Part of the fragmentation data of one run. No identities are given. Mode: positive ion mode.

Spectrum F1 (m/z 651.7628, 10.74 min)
(629.100 100);(628.766 94);(629.435 59);(337.107 38)
(629.770 28);(630.104 11);(648.692 8);(338.110 7)
(648.446 7);(648.940 4);(628.095 3);(226.953 3)

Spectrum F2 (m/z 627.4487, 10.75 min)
(389.253 100);(621.420 83);(447.296 82);(505.336 80)
(409.271 64);(563.381 64);(226.954 62);(438.293 55)
(380.250 51);(467.313 48);(496.330 46);(158.966 40)
(313.203 33)

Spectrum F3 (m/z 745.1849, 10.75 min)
(745.187 100);(743.503 4);(226.954 4);(265.965 4)
(158.967 2);(496.839 1);(447.299 1);(742.512 1)
(380.244 1);(743.681 1);(729.238 1);(729.504 1)
(129.989 1);(629.434 1);(629.094 1);(679.467 1)
(741.503 1);(728.999 1);(438.285 1);(707.719 1)
(737.506 1);(628.766 1);(741.602 1);(733.237 1)
(362.934 1);(583.898 1);(331.212 1);(732.510 1)
(742.009 1);(742.898 1)

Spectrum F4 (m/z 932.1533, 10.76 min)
(932.155 100);(930.646 1);(447.298 1);(505.333 1)
(226.952 1);(679.464 1);(563.378 1);(737.497 1)

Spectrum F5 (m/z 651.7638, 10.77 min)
(629.101 100);(628.767 99);(629.435 70);(337.108 46)
(629.768 30);(648.445 11);(630.102 10);(338.111 8)
(648.691 7);(648.778 5);(648.944 4)

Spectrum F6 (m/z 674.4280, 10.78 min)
(628.766 100);(629.101 82);(629.434 61);(672.454 60)
(672.123 58);(365.139 55);(672.790 44);(629.773 23)
(226.954 19);(265.964 18);(337.106 18);(158.966 10)
(648.453 10);(630.099 8);(648.113 7);(647.445 7)
(671.445 6);(129.991 6);(630.440 6);(671.778 5)
(648.779 5);(670.959 5);(672.345 4);(628.434 4)
(90.981 4);(637.430 4);(672.569 4);(629.367 3)
(135.006 3);(629.503 3);(647.791 3)

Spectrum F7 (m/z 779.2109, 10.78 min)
(779.210 100);(776.525 6);(776.606 6);(776.764 6)
(226.954 5);(764.204 5);(777.035 5);(777.526 5)
(777.271 5);(764.541 3);(777.618 3);(679.464 3)
(157.105 3);(409.273 3);(216.924 3);(743.750 2)
(754.516 2);(765.764 2);(438.287 2);(467.314 2)
(744.004 2);(776.928 2);(525.351 2);(777.151 2)
(766.018 2);(765.342 2);(117.092 2);(766.255 2)
(765.509 2);(158.966 2);(764.868 2);(157.123 2)
(389.255 2);(496.337 2);(583.894 2);(767.724 2)

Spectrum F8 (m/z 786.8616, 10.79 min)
(764.534 100);(764.200 78);(764.867 76);(765.203 44)
(765.537 18);(765.875 8);(226.953 6);(763.525 3)
(783.557 3);(745.183 3)

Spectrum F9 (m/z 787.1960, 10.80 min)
(764.533 100);(764.200 84);(764.869 66);(765.200 36)
(765.535 16);(226.954 8);(765.870 5);(785.544 4)

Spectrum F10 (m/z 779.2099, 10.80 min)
(779.208 100);(226.951 7);(777.535 5);(777.274 5)
(776.535 4);(777.606 4);(777.019 4);(776.749 4)
(776.597 4);(764.201 4);(766.520 4);(764.532 3)
(679.456 3);(766.014 3);(496.329 3);(776.926 3)
(158.966 3);(764.867 3);(583.393 3);(409.269 3)
(438.293 3);(765.768 2);(243.943 2);(744.010 2)
(777.127 2);(467.308 2);(460.305 2);(447.294 2)
(496.833 2);(628.764 2);(737.501 2);(554.380 2)
(380.253 2);(563.380 2);(744.489 2);(554.870 2)

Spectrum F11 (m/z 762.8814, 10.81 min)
(226.953 100);(745.188 77);(744.852 62);(467.314 56)
(409.268 51);(438.292 50);(743.751 47);(745.521 43)
(744.003 42);(216.924 37);(496.337 35);(158.965 32)
(583.394 30);(447.296 28);(612.417 25);(737.501 25)
(525.355 24);(760.519 22);(554.376 22);(554.875 22)
(563.382 21);(759.531 21);(743.499 21);(525.859 20)
(759.572 20)

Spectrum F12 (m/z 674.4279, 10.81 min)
(672.457 100);(672.123 97);(628.764 87);(629.098 78)
(672.790 72);(629.434 70);(365.138 56);(648.448 39)
(648.782 32);(629.767 28);(337.106 28);(226.953 25)
(648.118 22);(265.966 16);(649.120 14);(630.102 13)
(671.450 13);(158.967 11);(671.785 10);(129.990 7)
(287.146 5);(672.634 5);(197.980 4);(630.431 4)
(649.447 4);(629.024 4);(670.968 4);(671.699 3)
(474.816 3);(623.092 3);(630.772 3);(467.312 3)

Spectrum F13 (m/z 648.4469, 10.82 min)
(629.100 100);(628.766 94);(648.448 88);(337.107 55)
(629.435 53);(629.770 20);(630.104 7);(338.112 6)
(226.953 4)

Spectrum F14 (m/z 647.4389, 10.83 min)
(629.101 100);(628.766 98);(337.107 54);(629.435 48)
(647.442 43);(629.771 19);(338.110 8);(158.966 4)
(630.102 3)

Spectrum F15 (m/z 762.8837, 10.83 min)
(226.952 100);(745.179 62);(496.334 59);(467.312 50)
(216.925 49);(744.843 47);(525.353 41);(438.295 39)
(744.005 38);(745.517 38);(743.749 35);(554.374 30)
(409.277 29);(525.857 28);(352.900 28);(737.501 28)
(505.340 27);(583.395 27);(389.254 26);(447.295 25)
(744.251 25);(759.586 24);(380.245 22);(438.794 21)
(467.816 20)

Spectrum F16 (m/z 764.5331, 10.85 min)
(764.533 100);(745.186 1);(438.292 1);(226.954 1)
(744.851 1);(467.312 1);(409.269 1);(496.838 1)
(380.251 1);(554.376 1);(525.358 1);(496.330 1)
(745.522 1)

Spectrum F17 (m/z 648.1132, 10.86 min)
(648.114 100);(628.767 26);(629.101 26);(337.107 20)
(629.436 14);(629.769 4);(338.111 3);(630.107 1)
(226.952 1);(621.417 1)

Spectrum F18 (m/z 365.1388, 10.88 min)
(365.140 100);(90.978 76);(158.966 44);(226.954 25)
(243.104 5);(105.036 5)

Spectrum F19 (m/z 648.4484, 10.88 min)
(648.448 100);(337.107 11);(628.766 8);(629.099 7)
(629.433 3);(629.772 2);(338.111 1);(447.291 1)
(380.249 1);(389.256 1);(438.296 1)

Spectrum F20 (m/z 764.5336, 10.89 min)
(764.534 100);(467.313 1);(496.336 1);(438.289 1)
(226.953 1);(409.271 1);(745.185 1);(744.850 1)
(380.250 1);(525.356 1)

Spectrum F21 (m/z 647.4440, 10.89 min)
(647.442 100);(337.107 49);(628.768 35);(629.101 34)
(629.435 16);(338.112 6);(629.769 6);(621.419 4)
(158.965 4);(389.254 4);(505.339 3);(447.293 3)
(467.315 3);(226.952 3);(438.288 3);(467.819 2)
(380.250 2);(644.456 2);(630.106 2);(563.386 2)
(129.990 2);(438.794 2)

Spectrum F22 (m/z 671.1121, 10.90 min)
(648.450 100);(648.112 95);(648.782 62);(649.118 30)
(647.440 17);(647.774 10);(649.452 10);(265.964 6)
(226.955 6);(629.100 6);(628.767 4);(158.967 4)
(129.989 4)

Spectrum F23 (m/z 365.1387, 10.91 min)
(365.139 100);(90.978 75);(158.966 53);(226.953 17)
(243.102 8);(163.036 3)

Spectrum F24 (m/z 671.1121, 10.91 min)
(648.113 100);(648.449 98);(648.784 66);(649.118 30)
(647.444 14);(649.451 11);(647.778 9);(226.952 7)
(265.966 6);(649.791 4);(158.965 3);(628.761 3)

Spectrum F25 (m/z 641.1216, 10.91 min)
(638.434 100);(638.096 85);(638.766 51);(637.686 24)
(639.100 22);(637.935 21);(638.187 19);(638.957 16)
(447.297 14);(409.268 13);(467.312 13);(496.335 12)
(639.439 12);(389.252 11);(438.293 11);(380.248 10)
(505.342 10);(438.794 9);(175.134 9);(226.952 9)
(409.773 9);(525.356 7);(467.810 7);(621.421 6)
(637.435 6);(563.386 6);(380.751 6);(390.260 5)
(351.226 5);(117.093 5);(157.105 5);(186.125 5)
(379.244 5);(468.316 5);(115.076 5);(429.287 5)

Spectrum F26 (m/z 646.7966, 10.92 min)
(337.107 100);(628.766 39);(629.106 26);(447.297 18)
(496.334 17);(409.269 16);(438.291 10);(505.337 10)
(563.378 10);(389.252 10);(226.953 9);(629.435 9)
(338.113 9);(438.792 9);(380.248 8);(380.750 8)
(467.314 8);(621.431 7);(525.860 7);(186.127 7)

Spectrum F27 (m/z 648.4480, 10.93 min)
(648.448 100);(337.107 4);(628.765 1);(629.101 1)
(447.297 1)

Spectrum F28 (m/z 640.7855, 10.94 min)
(638.435 100);(638.099 77);(638.767 55);(637.686 27)
(438.291 22);(409.272 22);(639.102 22);(637.935 18)
(467.315 17);(389.254 17);(638.959 17);(380.249 16)
(637.438 16);(496.335 15);(447.295 14);(117.093 13)
(638.190 11);(409.772 11);(467.818 10);(525.857 8)
(438.795 8);(380.752 8);(505.338 7);(351.225 7)
(226.950 7);(371.243 7);(525.362 6);(313.201 6)
(496.843 6);(621.423 5);(175.133 5);(583.399 5)
(638.692 5);(322.207 5);(466.306 5);(623.089 5)

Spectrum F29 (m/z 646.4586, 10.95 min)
(337.107 100);(447.296 36);(563.379 31);(438.292 29)
(505.337 28);(467.312 27);(621.422 26);(409.271 23)
(496.332 20);(389.254 20);(438.792 18);(409.775 17)
(629.100 17);(622.427 16);(628.764 15);(467.820 15)
(226.954 14);(525.353 13)

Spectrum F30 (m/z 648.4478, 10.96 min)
(648.448 100);(337.107 2)

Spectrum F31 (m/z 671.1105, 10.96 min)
(648.448 100);(648.114 87);(648.783 62);(649.117 35)
(649.452 11);(647.776 4);(647.441 4)

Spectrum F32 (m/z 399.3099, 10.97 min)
(399.310 100);(396.457 17);(397.466 10);(129.989 8)
(397.294 2);(90.978 2)

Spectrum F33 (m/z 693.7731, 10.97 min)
(648.116 100);(648.449 84);(648.784 77);(691.803 44)
(649.117 41);(691.471 33);(692.138 22);(226.952 22)
(674.464 15);(216.924 14);(674.212 12);(649.453 12)
(674.709 9);(158.965 9);(673.966 8);(690.567 7)
(691.123 5);(352.900 5);(691.568 5);(648.369 4)
(647.782 4);(690.781 4);(667.122 4);(667.799 4)
(674.957 4);(672.457 3);(691.877 3);(218.919 3)
(129.989 3);(649.793 3);(660.974 3)

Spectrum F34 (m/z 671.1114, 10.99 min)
(648.448 100);(648.113 93);(648.783 70);(649.116 34)
(649.451 13)

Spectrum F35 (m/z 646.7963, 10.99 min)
(337.108 100);(621.420 29);(389.255 28);(409.271 28)
(447.295 26);(438.290 23);(563.379 21);(505.337 17)
(331.213 17);(380.250 17);(496.334 16);(467.312 15)
(496.834 15);(467.812 15);(448.301 15);(622.428 14)
(409.772 12);(525.357 11)

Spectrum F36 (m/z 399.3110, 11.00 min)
(399.312 100);(396.458 17);(129.990 16);(397.460 9)
(90.979 3);(397.289 3);(197.974 2);(261.116 2)

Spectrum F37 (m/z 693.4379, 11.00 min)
(648.448 100);(648.114 96);(648.785 65);(691.804 46)
(691.466 40);(649.114 32);(226.953 21);(649.448 14)
(216.925 11);(674.468 9);(673.961 9);(674.211 9)
(690.566 9);(158.966 6);(674.702 6);(690.789 5)
(691.131 5);(667.455 4);(667.799 4);(667.126 3)
(648.673 3);(675.224 3)

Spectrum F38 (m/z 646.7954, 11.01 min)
(337.106 100);(447.296 32);(389.254 29);(505.336 29)
(621.423 28);(438.292 25);(409.272 25);(467.314 22)
(563.379 22);(496.336 19);(380.250 18);(622.427 13)
(467.816 13);(506.341 13);(331.211 11)

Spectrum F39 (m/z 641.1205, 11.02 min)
(409.271 100);(438.292 89);(638.444 84);(447.298 80)
(389.252 73);(467.314 71);(496.333 67);(380.249 63)
(638.958 61);(438.796 52);(638.098 46);(505.339 45)
(525.355 45);(371.242 37);(638.767 35);(351.226 35)
(637.686 31);(186.125 30);(313.199 30);(175.135 29)
(639.456 29);(117.092 28);(409.776 28);(496.838 26)
(637.935 24);(380.753 24);(467.812 22);(448.298 22)
(525.859 21);(429.287 20);(331.213 20);(554.380 18)
(621.422 17);(439.293 16);(466.303 16);(639.105 16)

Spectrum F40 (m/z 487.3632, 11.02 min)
(487.365 100);(216.924 11);(158.966 10);(90.978 8)
(226.952 6);(485.351 5);(485.391 4);(80.950 4)
(129.988 2)

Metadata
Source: Homo sapiens
Instrument: impact
Clinical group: healthy
Material: feces
Extract: methanol-water (1:1)
Method: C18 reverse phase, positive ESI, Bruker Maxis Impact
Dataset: SEED Grants - - Fecal
